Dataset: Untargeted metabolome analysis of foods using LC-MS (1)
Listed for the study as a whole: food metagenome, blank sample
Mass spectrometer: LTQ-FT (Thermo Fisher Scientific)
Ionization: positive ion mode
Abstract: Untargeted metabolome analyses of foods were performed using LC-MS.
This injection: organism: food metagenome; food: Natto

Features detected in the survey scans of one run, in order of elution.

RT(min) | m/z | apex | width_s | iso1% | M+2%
37.97 | 1205.519 | 2.1e5 | 30 | - | -
37.97 | 795.924 | 1.9e5 | 10 | 85 | -
38.00 | 741.415 | 4.8e5 | 15 | 34 | -
38.00 | 542.621 | 4.0e5 | 11 | 78 | -
38.00 | 843.412 | 3.0e5 | 25 | 37 | -
38.00 | 1026.551 | 2.2e5 | 13 | 41 | -
38.00 | 752.348 | 1.9e5 | 17 | - | -
38.02 | 690.579 | 5.3e5 | 7 | - | -
38.02 | 552.463 | 3.3e5 | 18 | - | -
38.02 | 424.977 | 3.0e5 | 13 | - | -
38.02 | 707.029 | 2.8e5 | 11 | 68 | -
38.02 | 469.302 | 2.6e5 | 10 | - | -
38.02 | 813.428 | 2.2e5 | 14 | 73 | -
38.02 | 671.960 | 2.1e5 | 598 | - | -
38.02 | 920.755 | 1.9e5 | 13 | - | -
38.04 | 561.801 | 7.8e5 | 10 | 54 | -
38.04 | 530.272 | 5.8e5 | 7 | 34 | -
38.04 | 374.870 | 5.6e5 | 10 | 64 | -
38.04 | 322.176 | 5.4e5 | 19 | 23 | -
38.04 | 706.360 | 3.9e5 | 11 | 113 | -
38.04 | 814.531 | 3.9e5 | 13 | 43 | -
38.04 | 891.969 | 2.7e5 | 10 | 68 | -
38.04 | 304.165 | 2.7e5 | 11 | - | -
38.04 | 946.476 | 2.6e5 | 17 | 33 | -
38.04 | 563.262 | 2.4e5 | 15 | - | -
38.04 | 460.389 | 2.3e5 | 15 | - | -
38.04 | 660.336 | 2.0e5 | 18 | - | -
38.07 | 530.021 | 3.7e5 | 9 | 90 | -
38.07 | 399.260 | 3.2e5 | 29 | 30 | -
38.07 | 594.350 | 2.8e5 | 11 | 31 | -
38.07 | 704.348 | 2.6e5 | 7 | - | -
38.07 | 534.293 | 2.5e5 | 14 | - | -
38.07 | 533.273 | 2.4e5 | 16 | - | -
38.09 | 1262.680 | 7.5e5 | 12 | 65 | 23
38.09 | 781.399 | 6.1e5 | 15 | - | -
38.09 | 560.319 | 3.7e5 | 454 | - | -
38.09 | 714.368 | 2.5e5 | 29 | - | -
38.09 | 350.208 | 2.1e5 | 12 | - | -
38.09 | 427.891 | 1.9e5 | 12 | 57 | -
38.11 | 694.845 | 3.0e5 | 11 | 80 | -
38.11 | 530.021 | 2.3e5 | 7 | - | -
38.11 | 587.341 | 1.9e5 | 33 | - | -
38.14 | 332.218 | 6.5e5 | 12 | 20 | -
38.14 | 359.229 | 5.1e5 | 17 | - | -
38.14 | 544.265 | 3.7e5 | 18 | 51 | -
38.14 | 552.436 | 3.4e5 | 19 | - | -
38.14 | 394.602 | 2.6e5 | 30 | - | -
38.14 | 1049.529 | 2.5e5 | 23 | - | -
38.14 | 667.294 | 2.5e5 | 30 | - | -
38.16 | 641.334 | 4.2e5 | 12 | 55 | -
38.16 | 706.695 | 2.7e5 | 4 | - | -
38.18 | 366.202 | 5.5e5 | 12 | - | -
38.18 | 466.192 | 4.0e5 | 11 | - | -
38.18 | 552.454 | 3.1e5 | 8 | - | -
38.18 | 682.008 | 2.9e5 | 9 | - | -
38.18 | 490.248 | 2.4e5 | 11 | - | -
38.18 | 781.901 | 2.1e5 | 19 | - | -
38.20 | 458.298 | 7.8e5 | 12 | 24 | -
38.20 | 690.552 | 4.7e5 | 8 | - | -
38.20 | 352.187 | 2.5e5 | 11 | - | -
38.20 | 1030.804 | 2.2e5 | 8 | - | -
38.20 | 423.235 | 2.0e5 | 7 | - | -
38.22 | 275.139 | 3.0e5 | 11 | - | -
38.25 | 730.873 | 3.8e5 | 11 | 68 | -
38.25 | 336.192 | 3.8e5 | 14 | - | -
38.25 | 845.465 | 2.4e5 | 9 | 38 | -
38.25 | 1077.462 | 2.3e5 | 26 | - | -
38.27 | 1030.814 | 2.1e5 | 15 | - | -
38.27 | 681.393 | 2.0e5 | 15 | - | -
38.29 | 487.584 | 5.7e5 | 11 | 53 | -
38.29 | 645.329 | 4.4e5 | 44 | 70 | -
38.29 | 920.710 | 1.9e5 | 11 | - | -
38.31 | 269.655 | 6.0e5 | 7 | 31 | -
38.31 | 690.541 | 5.6e5 | 19 | - | -
38.31 | 594.302 | 5.4e5 | 19 | 52 | -
38.31 | 613.817 | 5.0e5 | 18 | - | -
38.31 | 485.782 | 4.3e5 | 12 | 53 | -
38.31 | 1030.479 | 4.3e5 | 11 | - | -
38.31 | 789.187 | 3.7e5 | 37 | - | -
38.31 | 1029.477 | 3.5e5 | 12 | 153 | -
38.31 | 616.124 | 2.9e5 | 11 | - | -
38.31 | 275.139 | 2.8e5 | 11 | - | -
38.31 | 424.956 | 2.6e5 | 30 | - | -
38.31 | 647.813 | 2.2e5 | 18 | - | -
38.34 | 522.257 | 4.2e5 | 15 | - | -
38.34 | 696.304 | 3.0e5 | 12 | 50 | -
38.34 | 538.303 | 2.2e5 | 8 | 38 | -
38.34 | 375.198 | 2.1e5 | 10 | 59 | -
38.34 | 370.703 | 2.0e5 | 10 | - | -
38.34 | 565.658 | 1.9e5 | 8 | 84 | -
38.36 | 545.319 | 4.5e5 | 11 | 23 | -
38.36 | 775.280 | 4.3e5 | 17 | - | -
38.36 | 613.843 | 4.1e5 | 16 | - | -
38.36 | 417.271 | 2.3e5 | 11 | - | -
38.38 | 632.334 | 7.3e5 | 10 | 29 | -
38.38 | 970.487 | 4.3e5 | 36 | 43 | -
38.38 | 485.783 | 4.2e5 | 4 | - | -
38.38 | 529.324 | 4.0e5 | 11 | 31 | -
38.38 | 659.362 | 3.0e5 | 16 | 43 | -
38.38 | 498.329 | 3.0e5 | 14 | - | -
38.38 | 631.326 | 2.9e5 | 14 | - | -
38.41 | 536.259 | 2.9e5 | 7 | - | -
38.41 | 893.585 | 2.3e5 | 11 | 60 | -
38.43 | 525.629 | 4.9e5 | 11 | 76 | -
38.43 | 546.948 | 3.4e5 | 10 | 99 | -
38.43 | 552.456 | 3.1e5 | 10 | - | -
38.43 | 447.295 | 2.8e5 | 9 | 50 | -
38.43 | 786.371 | 2.7e5 | 30 | - | -
38.43 | 800.417 | 2.3e5 | 22 | 38 | -
38.43 | 691.329 | 2.0e5 | 21 | 98 | -
38.46 | 562.294 | 5.6e5 | 18 | 53 | -
38.46 | 302.207 | 5.1e5 | 10 | - | -
38.46 | 690.555 | 4.8e5 | 47 | - | -
38.46 | 394.197 | 4.7e5 | 13 | 23 | -
38.46 | 519.244 | 2.5e5 | 14 | 27 | -
38.48 | 536.260 | 4.4e5 | 8 | 44 | -
38.48 | 424.959 | 2.6e5 | 32 | - | -
38.48 | 306.679 | 2.6e5 | 13 | - | -
38.48 | 394.606 | 2.5e5 | 36 | - | -
38.50 | 375.198 | 4.7e5 | 11 | 55 | -
38.50 | 716.399 | 4.6e5 | 22 | - | -
38.50 | 546.948 | 3.1e5 | 8 | - | -
38.50 | 301.212 | 2.9e5 | 17 | - | -
38.50 | 331.242 | 2.8e5 | 11 | - | -
38.50 | 1059.528 | 2.6e5 | 8 | - | -
38.50 | 658.357 | 2.0e5 | 19 | 69 | -
38.53 | 716.385 | 3.7e5 | 22 | 48 | -
38.55 | 322.176 | 2.7e5 | 10 | - | -
38.55 | 1098.502 | 2.6e5 | 10 | 69 | -
38.55 | 856.516 | 2.3e5 | 10 | - | -
38.57 | 690.530 | 5.3e5 | 9 | - | -
38.57 | 613.807 | 5.2e5 | 9 | - | -
38.57 | 417.217 | 4.7e5 | 12 | - | -
38.57 | 789.172 | 4.2e5 | 8 | - | -
38.57 | 914.595 | 3.7e5 | 14 | 49 | -
38.57 | 552.429 | 3.6e5 | 9 | - | -
38.57 | 424.949 | 3.0e5 | 11 | - | -
38.57 | 394.596 | 2.9e5 | 11 | - | -
38.57 | 428.761 | 2.8e5 | 12 | 66 | -
38.57 | 621.313 | 2.6e5 | 30 | 76 | -
38.57 | 1381.027 | 2.5e5 | 8 | - | -
38.57 | 744.426 | 2.4e5 | 12 | - | -
38.57 | 715.399 | 2.3e5 | 12 | - | -
38.57 | 460.361 | 2.2e5 | 19 | - | -
38.57 | 502.210 | 2.1e5 | 9 | - | -
38.57 | 920.710 | 2.1e5 | 9 | - | -
38.57 | 543.282 | 1.9e5 | 10 | - | -
38.59 | 500.308 | 2.1e5 | 29 | - | -
38.62 | 690.542 | 4.6e5 | 26 | - | -
38.62 | 615.810 | 4.0e5 | 11 | 59 | -
38.62 | 304.166 | 3.5e5 | 9 | - | -
38.62 | 275.139 | 3.1e5 | 16 | - | -
38.62 | 1381.053 | 2.5e5 | 19 | - | -
38.62 | 671.362 | 2.0e5 | 9 | - | -
38.62 | 534.293 | 2.0e5 | 11 | - | -
38.64 | 342.239 | 6.3e5 | 18 | - | -
38.64 | 542.949 | 4.9e5 | 11 | 77 | -
38.64 | 663.372 | 3.6e5 | 11 | 43 | -
38.64 | 552.438 | 2.7e5 | 23 | - | -
38.64 | 374.229 | 2.5e5 | 14 | - | -
38.64 | 845.465 | 2.2e5 | 9 | - | -
38.64 | 775.447 | 1.9e5 | 14 | - | -
38.66 | 346.234 | 3.2e5 | 14 | - | -
38.66 | 469.303 | 2.5e5 | 12 | - | -
38.68 | 710.693 | 5.6e5 | 18 | 82 | -
38.68 | 711.321 | 3.6e5 | 26 | - | -
38.68 | 741.225 | 3.5e5 | 14 | 39 | -
38.68 | 1065.537 | 2.7e5 | 11 | 71 | -
38.68 | 788.431 | 2.6e5 | 20 | - | -
38.71 | 490.266 | 6.6e5 | 15 | 25 | -
38.71 | 362.208 | 3.9e5 | 44 | - | -
38.71 | 663.834 | 3.7e5 | 11 | 61 | -
38.71 | 613.835 | 3.7e5 | 8 | - | -
38.71 | 789.202 | 3.5e5 | 21 | - | -
38.71 | 570.351 | 2.7e5 | 14 | - | -
38.71 | 813.921 | 2.5e5 | 22 | 50 | -
38.71 | 563.261 | 2.3e5 | 12 | - | -
38.71 | 591.652 | 2.0e5 | 8 | - | -
38.71 | 726.404 | 2.0e5 | 14 | - | -
38.73 | 943.477 | 5.2e5 | 23 | - | -
38.73 | 529.324 | 3.5e5 | 12 | - | -
38.73 | 509.261 | 3.3e5 | 14 | - | -
38.73 | 632.258 | 2.6e5 | 12 | 33 | -
38.73 | 665.316 | 1.9e5 | 16 | - | -
38.73 | 558.350 | 1.9e5 | 12 | - | -
38.73 | 543.617 | 1.9e5 | 18 | - | -
38.75 | 555.286 | 7.4e5 | 16 | 16 | -
38.75 | 715.400 | 3.8e5 | 14 | - | -
38.75 | 668.791 | 3.7e5 | 12 | 55 | -
38.75 | 542.949 | 3.7e5 | 7 | - | -
38.75 | 532.262 | 2.5e5 | 30 | - | -
38.75 | 336.192 | 2.5e5 | 14 | - | -
38.75 | 671.471 | 2.2e5 | 16 | - | -
38.75 | 873.470 | 1.9e5 | 15 | - | -
38.78 | 575.304 | 5.4e5 | 12 | - | -
38.78 | 1058.504 | 4.0e5 | 22 | 53 | -
38.78 | 437.240 | 3.1e5 | 15 | - | -
38.78 | 814.422 | 2.0e5 | 19 | - | -
38.78 | 669.289 | 1.9e5 | 23 | 53 | -
38.80 | 464.251 | 5.5e5 | 12 | - | -
38.80 | 1336.580 | 5.3e5 | 19 | 64 | 27
38.80 | 613.817 | 3.8e5 | 12 | - | -
38.80 | 592.762 | 3.2e5 | 14 | - | -
38.80 | 730.509 | 2.5e5 | 12 | 40 | -
38.80 | 633.771 | 2.3e5 | 8 | 78 | -
38.80 | 706.687 | 1.9e5 | 18 | - | -
38.82 | 555.788 | 4.4e5 | 16 | - | -
38.82 | 613.825 | 4.3e5 | 19 | - | -
38.82 | 711.029 | 4.0e5 | 8 | - | -
38.82 | 608.403 | 2.4e5 | 14 | 41 | -
38.84 | 575.294 | 7.5e5 | 12 | 44 | -
38.84 | 443.193 | 4.8e5 | 12 | 19 | -
38.84 | 279.170 | 4.7e5 | 10 | 22 | -
38.84 | 632.334 | 3.9e5 | 11 | 76 | -
38.84 | 917.460 | 2.4e5 | 22 | 51 | -
38.87 | 717.394 | 7.2e5 | 21 | 43 | 12
38.87 | 1041.562 | 4.4e5 | 21 | 54 | 22
38.87 | 1267.547 | 3.6e5 | 20 | 37 | -
38.87 | 316.223 | 2.8e5 | 11 | - | -
38.87 | 350.207 | 2.0e5 | 15 | - | -
38.89 | 870.495 | 4.1e5 | 16 | 44 | -
38.89 | 613.852 | 3.1e5 | 12 | - | -
38.89 | 690.588 | 2.7e5 | 10 | - | -
38.89 | 613.859 | 2.6e5 | 7 | - | -
38.89 | 944.480 | 2.1e5 | 19 | - | -
38.89 | 819.919 | 2.0e5 | 22 | 103 | -
38.89 | 707.022 | 2.0e5 | 20 | 76 | -
38.91 | 546.948 | 6.8e5 | 10 | - | -
38.91 | 423.224 | 6.4e5 | 15 | - | -
38.91 | 681.383 | 4.4e5 | 14 | 30 | -
38.91 | 789.224 | 3.1e5 | 16 | - | -
38.91 | 523.277 | 2.8e5 | 8 | - | -
38.91 | 631.326 | 2.5e5 | 19 | 76 | -
38.91 | 547.617 | 2.4e5 | 15 | - | -
38.91 | 544.335 | 2.1e5 | 12 | - | -
38.93 | 690.575 | 4.2e5 | 11 | - | -
38.93 | 613.843 | 3.9e5 | 18 | - | -
38.93 | 552.460 | 2.7e5 | 19 | - | -
38.96 | 918.543 | 7.7e5 | 11 | 37 | 14
38.96 | 690.567 | 4.6e5 | 16 | - | -
38.96 | 886.480 | 4.2e5 | 12 | 55 | -
38.96 | 652.346 | 3.4e5 | 12 | 42 | -
38.96 | 632.258 | 2.5e5 | 15 | - | -
38.96 | 424.969 | 2.4e5 | 19 | - | -
38.96 | 502.324 | 2.2e5 | 12 | - | -
38.96 | 530.518 | 2.0e5 | 18 | - | -
38.98 | 547.283 | 6.4e5 | 18 | - | -
38.98 | 698.373 | 3.9e5 | 16 | 36 | -
38.98 | 573.307 | 3.2e5 | 12 | 26 | -
38.98 | 576.304 | 2.3e5 | 16 | - | -
38.98 | 1015.587 | 2.3e5 | 11 | 58 | -
39.00 | 633.273 | 6.5e5 | 22 | 54 | -
39.00 | 508.295 | 6.0e5 | 12 | 58 | -
39.00 | 613.833 | 4.6e5 | 19 | - | -
39.00 | 552.453 | 2.9e5 | 18 | - | -
39.00 | 784.458 | 2.4e5 | 12 | 45 | -
39.00 | 1381.078 | 2.3e5 | 15 | - | -
39.00 | 392.218 | 2.3e5 | 22 | - | -
39.00 | 539.799 | 2.1e5 | 9 | 43 | -
39.00 | 1013.536 | 2.0e5 | 18 | - | -
39.03 | 530.319 | 3.0e5 | 30 | 35 | -
39.03 | 394.613 | 2.6e5 | 24 | - | -
39.03 | 882.496 | 2.5e5 | 26 | 53 | -
39.03 | 450.249 | 2.0e5 | 8 | - | -
39.03 | 463.256 | 1.9e5 | 28 | - | -
39.07 | 302.207 | 6.8e5 | 14 | 18 | -
39.07 | 506.298 | 2.4e5 | 15 | - | -
39.09 | 658.342 | 4.5e5 | 11 | - | -
39.09 | 546.948 | 4.2e5 | 13 | - | -
39.09 | 465.235 | 3.8e5 | 31 | 23 | -
39.09 | 449.748 | 3.8e5 | 19 | - | -
39.09 | 1012.535 | 3.6e5 | 19 | - | -
39.12 | 577.299 | 4.7e5 | 11 | 24 | -
39.12 | 700.389 | 4.1e5 | 13 | 43 | -
39.12 | 445.302 | 3.0e5 | 11 | - | -
39.12 | 602.341 | 3.0e5 | 13 | 28 | -
39.12 | 573.818 | 2.9e5 | 9 | 51 | -
39.12 | 644.399 | 2.3e5 | 9 | - | -
39.14 | 435.260 | 4.4e5 | 12 | 23 | -
39.14 | 711.355 | 3.7e5 | 13 | 65 | -
39.14 | 688.247 | 2.6e5 | 30 | 33 | -
39.16 | 394.197 | 5.7e5 | 13 | - | -
39.16 | 690.542 | 4.6e5 | 9 | - | -
39.16 | 613.356 | 4.6e5 | 30 | 28 | -
39.16 | 613.817 | 4.6e5 | 8 | - | -
39.16 | 789.192 | 3.3e5 | 13 | - | -
39.16 | 552.441 | 3.2e5 | 13 | - | -
39.16 | 424.952 | 2.7e5 | 11 | - | -
39.16 | 394.600 | 2.5e5 | 12 | - | -
39.16 | 1381.037 | 2.2e5 | 7 | - | -
39.16 | 569.799 | 2.1e5 | 13 | 48 | -
39.16 | 460.370 | 2.0e5 | 12 | - | -
39.16 | 1104.849 | 1.9e5 | 11 | - | -
39.18 | 360.213 | 6.8e5 | 21 | 24 | -
39.18 | 720.856 | 6.2e5 | 19 | 87 | -
39.18 | 457.266 | 6.1e5 | 23 | 29 | -
39.18 | 1001.425 | 3.8e5 | 25 | 64 | -
39.18 | 552.432 | 3.0e5 | 11 | - | -
39.18 | 789.182 | 2.8e5 | 7 | - | -
39.18 | 607.326 | 2.7e5 | 17 | 35 | -
39.18 | 987.530 | 2.3e5 | 13 | - | -
39.18 | 767.341 | 2.1e5 | 16 | 87 | -
39.20 | 494.267 | 5.6e5 | 11 | 53 | -
39.20 | 595.657 | 4.4e5 | 12 | 73 | -
39.23 | 500.309 | 5.4e5 | 15 | 27 | -
39.23 | 704.398 | 2.5e5 | 11 | - | -
39.25 | 486.329 | 2.5e5 | 11 | - | -
39.25 | 781.879 | 2.2e5 | 26 | - | -
39.25 | 435.261 | 2.1e5 | 9 | - | -
39.25 | 914.594 | 2.1e5 | 8 | - | -
39.27 | 426.203 | 2.9e5 | 15 | 22 | -
39.27 | 666.863 | 2.6e5 | 11 | 62 | -
39.27 | 631.350 | 1.9e5 | 11 | - | -
39.29 | 690.586 | 4.7e5 | 11 | - | -
39.29 | 613.856 | 4.3e5 | 7 | - | -
39.29 | 552.469 | 2.8e5 | 7 | - | -
39.29 | 662.454 | 1.9e5 | 15 | - | -
39.32 | 670.415 | 7.8e5 | 12 | 35 | -
39.32 | 374.229 | 6.1e5 | 12 | 17 | -
39.32 | 545.225 | 5.6e5 | 11 | 31 | -
39.34 | 380.182 | 7.3e5 | 19 | 22 | -
39.34 | 594.387 | 7.1e5 | 12 | 28 | -
39.34 | 508.187 | 2.2e5 | 13 | 40 | -
39.34 | 616.429 | 1.9e5 | 12 | - | -
39.36 | 1004.472 | 6.6e5 | 15 | 46 | 18
39.36 | 613.830 | 4.9e5 | 20 | - | -
39.36 | 460.378 | 2.1e5 | 45 | - | -
39.36 | 574.820 | 2.1e5 | 12 | 72 | -
39.36 | 523.259 | 2.1e5 | 7 | - | -
39.38 | 661.450 | 5.7e5 | 20 | 22 | -
39.38 | 1222.594 | 2.4e5 | 23 | - | -
39.41 | 699.358 | 3.4e5 | 11 | 60 | -
39.41 | 573.220 | 2.8e5 | 11 | - | -
39.41 | 958.466 | 2.1e5 | 24 | - | -
39.41 | 399.192 | 1.9e5 | 11 | - | -
39.43 | 451.201 | 4.7e5 | 12 | 23 | -
39.43 | 459.282 | 3.8e5 | 15 | 23 | -
39.43 | 679.440 | 3.1e5 | 12 | 40 | -
39.43 | 646.439 | 2.8e5 | 11 | - | -
39.45 | 981.464 | 4.3e5 | 26 | - | -
39.45 | 613.836 | 3.3e5 | 7 | - | -
39.45 | 911.548 | 2.6e5 | 11 | 45 | -
39.45 | 424.964 | 2.4e5 | 52 | - | -
39.45 | 725.409 | 2.4e5 | 15 | 60 | -
39.45 | 608.320 | 2.3e5 | 22 | - | -
39.45 | 1208.519 | 2.2e5 | 19 | - | -
39.47 | 557.334 | 6.0e5 | 12 | 34 | -
39.47 | 579.376 | 3.6e5 | 14 | 32 | -
39.47 | 789.186 | 3.0e5 | 15 | - | -
39.47 | 491.287 | 3.0e5 | 18 | 32 | -
39.47 | 472.313 | 2.5e5 | 18 | 33 | -
39.47 | 746.504 | 2.4e5 | 14 | - | -
39.50 | 1221.590 | 7.3e5 | 20 | - | -
39.50 | 490.758 | 3.9e5 | 12 | 41 | -
39.50 | 718.472 | 2.2e5 | 11 | - | -
39.52 | 690.531 | 3.3e5 | 12 | - | -
39.52 | 565.786 | 3.0e5 | 19 | 69 | -
39.52 | 1215.635 | 2.4e5 | 26 | - | -
39.52 | 789.171 | 2.1e5 | 10 | - | -
39.54 | 1036.482 | 3.4e5 | 25 | 31 | -
39.54 | 1381.057 | 2.3e5 | 32 | - | -
39.57 | 610.794 | 3.9e5 | 26 | 64 | -
39.57 | 663.372 | 3.1e5 | 11 | 40 | -
39.57 | 681.365 | 2.6e5 | 15 | - | -
39.57 | 481.777 | 1.9e5 | 486 | - | -
39.59 | 512.308 | 7.0e5 | 12 | 22 | -
39.59 | 556.335 | 4.0e5 | 12 | - | -
39.59 | 394.607 | 2.1e5 | 11 | - | -
39.59 | 574.345 | 2.1e5 | 12 | - | -
39.61 | 555.351 | 5.5e5 | 18 | 28 | -
39.61 | 1214.632 | 3.9e5 | 23 | - | -
39.61 | 1027.405 | 3.5e5 | 27 | - | -
39.61 | 359.229 | 2.6e5 | 14 | - | -
39.63 | 444.727 | 5.6e5 | 12 | 49 | -
39.63 | 966.446 | 3.5e5 | 9 | 21 | -
39.63 | 607.818 | 2.9e5 | 33 | - | -
39.63 | 540.246 | 2.5e5 | 11 | - | -
39.63 | 565.275 | 2.3e5 | 10 | - | -
39.63 | 659.363 | 1.9e5 | 31 | - | -
39.66 | 888.449 | 4.1e5 | 15 | 42 | -
39.66 | 613.852 | 3.7e5 | 7 | - | -
39.66 | 777.452 | 1.9e5 | 11 | - | -
39.66 | 424.979 | 1.9e5 | 8 | - | -
39.68 | 690.582 | 4.1e5 | 8 | - | -
39.68 | 713.828 | 2.1e5 | 11 | 58 | -
39.68 | 771.883 | 2.1e5 | 12 | 81 | -
39.70 | 579.343 | 7.8e5 | 9 | 68 | -
39.70 | 784.458 | 6.3e5 | 15 | 41 | -
39.70 | 579.224 | 3.2e5 | 16 | 25 | -
39.70 | 394.609 | 2.5e5 | 12 | - | -
39.70 | 1157.683 | 2.0e5 | 14 | 62 | -
39.70 | 715.314 | 1.9e5 | 11 | - | -
39.72 | 302.207 | 5.6e5 | 12 | - | -
39.72 | 613.812 | 3.7e5 | 5 | - | -
39.72 | 573.220 | 3.2e5 | 14 | - | -
39.72 | 610.357 | 2.1e5 | 18 | - | -
39.75 | 1035.478 | 7.7e5 | 25 | - | -
39.75 | 380.182 | 7.5e5 | 15 | 18 | -
39.75 | 344.254 | 6.2e5 | 14 | 19 | -
39.75 | 1127.542 | 2.7e5 | 22 | 56 | -
